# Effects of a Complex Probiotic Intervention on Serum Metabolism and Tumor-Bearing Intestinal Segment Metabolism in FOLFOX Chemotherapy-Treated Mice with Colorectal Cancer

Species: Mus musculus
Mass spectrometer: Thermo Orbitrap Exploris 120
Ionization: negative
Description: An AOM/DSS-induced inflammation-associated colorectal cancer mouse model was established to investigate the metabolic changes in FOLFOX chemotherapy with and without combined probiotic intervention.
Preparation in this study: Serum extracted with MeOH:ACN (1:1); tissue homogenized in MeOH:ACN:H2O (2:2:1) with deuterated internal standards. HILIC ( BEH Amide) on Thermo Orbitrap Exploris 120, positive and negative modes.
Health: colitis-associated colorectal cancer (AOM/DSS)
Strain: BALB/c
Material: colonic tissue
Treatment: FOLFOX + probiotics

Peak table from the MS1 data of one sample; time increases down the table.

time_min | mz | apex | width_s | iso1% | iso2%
4.43 | 184.985 | 6.1e5 | 14 | - | -
4.43 | 394.954 | 4.0e5 | 4 | - | -
4.43 | 314.975 | 3.6e5 | 2 | - | -
4.43 | 416.964 | 3.3e5 | 8 | - | -
4.43 | 639.009 | 2.7e5 | 3 | - | -
4.43 | 498.939 | 2.7e5 | 3 | - | -
4.43 | 451.048 | 2.3e5 | 4 | - | -
4.43 | 429.019 | 1.9e5 | 3 | - | -
4.43 | 514.913 | 1.8e5 | 3 | - | -
4.43 | 489.040 | 1.5e5 | 5 | - | -
4.43 | 319.043 | 1.3e5 | 7 | - | -
4.44 | 476.957 | 9.0e5 | 3 | 8 | -
4.44 | 310.956 | 7.4e5 | 5 | - | -
4.44 | 366.982 | 6.1e5 | 3 | - | -
4.44 | 574.934 | 5.9e5 | 3 | - | -
4.44 | 347.001 | 5.8e5 | 6 | 10 | -
4.44 | 523.056 | 5.7e5 | 7 | 14 | 10
4.44 | 492.931 | 3.3e5 | 4 | - | -
4.44 | 358.947 | 2.6e5 | 4 | - | -
4.44 | 596.915 | 2.3e5 | 3 | - | -
4.44 | 590.907 | 2.0e5 | 4 | - | -
4.44 | 662.155 | 2.0e5 | 4 | 34 | -
4.44 | 445.013 | 1.8e5 | 6 | - | -
4.44 | 324.972 | 1.8e5 | 6 | - | -
4.44 | 312.917 | 1.6e5 | 5 | - | -
4.44 | 672.909 | 1.6e5 | 3 | - | -
4.44 | 612.889 | 1.5e5 | 3 | - | -
4.44 | 694.891 | 1.5e5 | 3 | - | -
4.44 | 340.967 | 1.4e5 | 4 | - | -
4.44 | 496.931 | 1.2e5 | 3 | - | -
4.44 | 384.993 | 1.1e5 | 5 | - | -
4.45 | 252.942 | 7.6e5 | 5 | - | -
4.45 | 254.899 | 6.1e5 | 7 | - | -
4.45 | 454.975 | 5.8e5 | 5 | 7 | -
4.45 | 273.001 | 5.2e5 | 3 | - | -
4.45 | 352.860 | 2.3e5 | 4 | - | -
4.45 | 312.941 | 1.2e5 | 5 | - | -
4.45 | 274.871 | 1.2e5 | 4 | - | -
4.46 | 252.951 | 6.0e5 | 7 | - | -
4.46 | 314.027 | 1.7e5 | 3 | - | -
4.46 | 266.967 | 1.6e5 | 10 | - | -
4.46 | 178.884 | 1.6e5 | 22 | - | -
4.46 | 370.978 | 1.6e5 | 3 | - | -
4.46 | 387.009 | 1.4e5 | 6 | - | -
4.46 | 326.988 | 1.3e5 | 12 | - | -
4.46 | 242.990 | 1.1e5 | 6 | - | -
4.46 | 519.999 | 1.1e5 | 6 | - | -
4.47 | 582.116 | 6.6e5 | 3 | - | -
4.47 | 400.040 | 2.1e5 | 6 | - | -
4.47 | 575.883 | 1.8e5 | 10 | - | -
4.47 | 477.906 | 1.6e5 | 10 | - | -
4.47 | 689.832 | 1.4e5 | 10 | - | -
4.47 | 595.993 | 1.3e5 | 6 | - | -
4.47 | 395.902 | 1.1e5 | 10 | - | -
4.48 | 673.858 | 1.8e5 | 10 | - | -
4.48 | 379.928 | 1.6e5 | 10 | - | -
4.48 | 591.856 | 1.3e5 | 10 | - | -
4.48 | 716.900 | 1.3e5 | 7 | - | -
4.49 | 256.969 | 3.8e5 | 3 | - | -
4.49 | 275.943 | 3.3e5 | 8 | - | -
4.49 | 373.921 | 3.1e5 | 10 | - | -
4.49 | 471.897 | 2.7e5 | 10 | - | -
4.49 | 212.980 | 2.5e5 | 3 | - | -
4.49 | 275.016 | 1.8e5 | 4 | - | -
4.49 | 136.964 | 1.6e5 | 5 | - | -
4.49 | 618.924 | 1.3e5 | 6 | - | -
4.49 | 196.950 | 1.2e5 | 20 | - | -
4.49 | 753.934 | 1.2e5 | 5 | 53 | -
4.51 | 259.970 | 9.9e5 | 9 | - | -
4.51 | 357.946 | 9.3e5 | 9 | - | -
4.51 | 672.936 | 8.3e5 | 7 | 7 | -
4.51 | 335.964 | 6.7e5 | 7 | - | -
4.51 | 694.918 | 6.7e5 | 7 | - | -
4.51 | 715.979 | 6.1e5 | 5 | - | -
4.51 | 281.030 | 5.8e5 | 5 | - | -
4.51 | 618.002 | 4.7e5 | 5 | - | -
4.51 | 813.956 | 4.5e5 | 5 | - | -
4.51 | 596.942 | 4.3e5 | 7 | - | -
4.51 | 400.988 | 4.1e5 | 6 | - | -
4.51 | 770.913 | 3.5e5 | 7 | - | -
4.51 | 258.985 | 3.0e5 | 3 | - | -
4.51 | 303.012 | 2.8e5 | 6 | 15 | -
4.51 | 737.961 | 2.7e5 | 5 | - | -
4.51 | 222.014 | 2.7e5 | 9 | - | -
4.51 | 911.933 | 2.0e5 | 5 | - | -
4.51 | 308.977 | 2.0e5 | 3 | - | -
4.51 | 234.940 | 2.0e5 | 3 | - | -
4.51 | 639.984 | 1.9e5 | 5 | - | -
4.51 | 857.001 | 1.8e5 | 4 | - | -
4.51 | 759.022 | 1.8e5 | 5 | - | -
4.51 | 379.006 | 1.8e5 | 5 | - | -
4.51 | 612.916 | 1.6e5 | 7 | - | -
4.51 | 954.974 | 1.4e5 | 5 | - | -
4.51 | 890.870 | 1.4e5 | 7 | - | -
4.51 | 297.954 | 1.4e5 | 7 | - | -
4.51 | 98.973 | 1.3e5 | 24 | - | -
4.51 | 808.868 | 1.2e5 | 6 | - | -
4.52 | 574.959 | 6.8e5 | 7 | - | -
4.52 | 433.941 | 5.6e5 | 8 | - | -
4.52 | 498.966 | 3.4e5 | 7 | - | -
4.52 | 219.977 | 3.3e5 | 7 | - | -
4.52 | 792.895 | 3.0e5 | 7 | - | -
4.52 | 476.983 | 2.4e5 | 5 | - | -
4.52 | 835.937 | 2.3e5 | 5 | - | -
4.52 | 710.892 | 2.3e5 | 7 | - | -
4.52 | 933.913 | 1.8e5 | 5 | - | -
4.52 | 514.939 | 1.5e5 | 7 | - | -
4.52 | 314.991 | 1.4e5 | 18 | - | -
4.52 | 377.920 | 1.4e5 | 7 | - | -
4.53 | 455.924 | 5.9e5 | 10 | - | -
4.53 | 531.917 | 5.5e5 | 8 | - | -
4.53 | 390.899 | 3.1e5 | 17 | - | -
4.53 | 651.876 | 3.1e5 | 10 | - | -
4.53 | 296.981 | 2.8e5 | 18 | - | -
4.53 | 629.894 | 2.0e5 | 10 | - | -
4.53 | 569.873 | 1.8e5 | 10 | - | -
4.53 | 555.863 | 1.5e5 | 9 | - | -
4.53 | 804.216 | 1.1e5 | 3 | - | -
4.54 | 209.029 | 4.7e5 | 59 | 7 | -
4.54 | 158.925 | 4.7e5 | 21 | - | -
4.54 | 749.852 | 1.5e5 | 12 | - | -
4.54 | 493.880 | 1.2e5 | 10 | - | -
4.55 | 400.027 | 6.2e5 | 2 | - | -
4.55 | 165.040 | 3.2e5 | 49 | - | -
4.55 | 553.900 | 3.1e5 | 10 | - | -
4.55 | 191.010 | 2.7e5 | 21 | - | -
4.55 | 554.121 | 1.7e5 | 3 | - | -
4.55 | 667.849 | 1.6e5 | 10 | - | -
4.55 | 333.027 | 1.2e5 | 3 | - | -
4.56 | 709.119 | 1.4e6 | 3 | 27 | 13
4.56 | 807.096 | 2.3e5 | 3 | - | -
4.56 | 633.124 | 2.3e5 | 3 | - | -
4.56 | 731.101 | 1.9e5 | 3 | - | -
4.56 | 667.062 | 1.9e5 | 3 | 37 | 51
4.56 | 829.077 | 1.4e5 | 3 | - | -
4.56 | 306.066 | 1.3e5 | 3 | - | -
4.56 | 752.161 | 1.1e5 | 3 | - | -
4.57 | 198.964 | 1.2e5 | 5 | - | -
4.60 | 217.015 | 1.2e5 | 25 | - | -
4.61 | 519.030 | 5.0e5 | 7 | 10 | -
4.61 | 617.006 | 2.9e5 | 7 | - | -
4.61 | 323.076 | 2.6e5 | 7 | - | -
4.61 | 812.960 | 2.2e5 | 6 | - | -
4.61 | 541.012 | 1.4e5 | 8 | - | -
4.62 | 111.008 | 1.4e6 | 50 | - | -
4.62 | 421.053 | 3.1e5 | 6 | - | -
4.62 | 714.983 | 2.7e5 | 7 | - | -
4.62 | 638.988 | 1.6e5 | 7 | - | -
4.62 | 362.037 | 1.5e5 | 10 | - | -
4.62 | 736.965 | 1.5e5 | 7 | - | -
4.62 | 415.967 | 1.5e5 | 9 | - | -
4.62 | 834.941 | 1.2e5 | 7 | - | -
4.62 | 392.071 | 1.1e5 | 4 | - | -
4.63 | 168.042 | 1.3e6 | 7 | 4 | -
4.63 | 659.053 | 3.1e5 | 5 | 21 | -
4.63 | 757.030 | 2.4e5 | 6 | - | -
4.63 | 463.100 | 2.3e5 | 6 | - | -
4.63 | 791.899 | 2.0e5 | 9 | - | -
4.63 | 855.006 | 1.9e5 | 5 | 46 | -
4.63 | 583.059 | 1.2e5 | 6 | - | -
4.64 | 378.011 | 9.9e5 | 8 | 7 | 4
4.64 | 573.964 | 8.0e5 | 8 | - | -
4.64 | 399.993 | 4.1e5 | 9 | - | -
4.64 | 561.076 | 3.3e5 | 6 | - | -
4.64 | 241.058 | 2.5e5 | 9 | - | -
4.64 | 611.920 | 1.7e5 | 9 | - | -
4.64 | 425.144 | 1.1e5 | 5 | - | -
4.64 | 519.953 | 1.1e5 | 11 | - | -
4.64 | 779.011 | 1.1e5 | 7 | - | -
4.65 | 497.970 | 5.1e5 | 9 | - | -
4.65 | 671.941 | 2.5e5 | 8 | - | -
4.65 | 681.035 | 1.4e5 | 6 | - | -
4.66 | 595.947 | 4.2e5 | 9 | - | -
4.66 | 693.923 | 3.1e5 | 9 | - | -
4.66 | 513.944 | 1.9e5 | 9 | - | -
4.66 | 709.896 | 1.3e5 | 9 | - | -
4.67 | 194.937 | 7.6e5 | 21 | - | -
4.68 | 338.987 | 1.0e6 | 8 | 8 | -
4.68 | 194.927 | 1.1e5 | 12 | - | -
4.70 | 186.964 | 1.1e6 | 27 | 3 | -
4.70 | 412.881 | 9.8e5 | 23 | - | -
4.70 | 512.821 | 3.0e5 | 14 | - | -
4.70 | 510.859 | 2.2e5 | 15 | - | -
4.71 | 526.831 | 1.6e5 | 15 | - | -
4.72 | 428.855 | 4.1e5 | 21 | - | -
4.72 | 414.844 | 1.8e5 | 16 | - | -
4.72 | 630.816 | 1.5e5 | 9 | - | -
4.72 | 646.790 | 1.2e5 | 10 | - | -
4.73 | 334.878 | 8.5e5 | 16 | - | -
4.73 | 532.841 | 2.7e5 | 19 | - | -
4.73 | 548.814 | 2.5e5 | 16 | - | -
4.73 | 534.803 | 2.0e5 | 7 | - | -
4.73 | 98.955 | 1.1e5 | 22 | - | -
4.74 | 314.904 | 1.3e6 | 41 | - | -
4.74 | 216.928 | 1.3e6 | 47 | - | -
4.74 | 236.902 | 1.0e6 | 13 | - | -
4.74 | 198.917 | 4.7e5 | 46 | - | -
4.74 | 330.878 | 4.5e5 | 34 | - | -
4.74 | 314.879 | 4.2e5 | 10 | - | -
4.74 | 232.902 | 3.9e5 | 47 | - | -
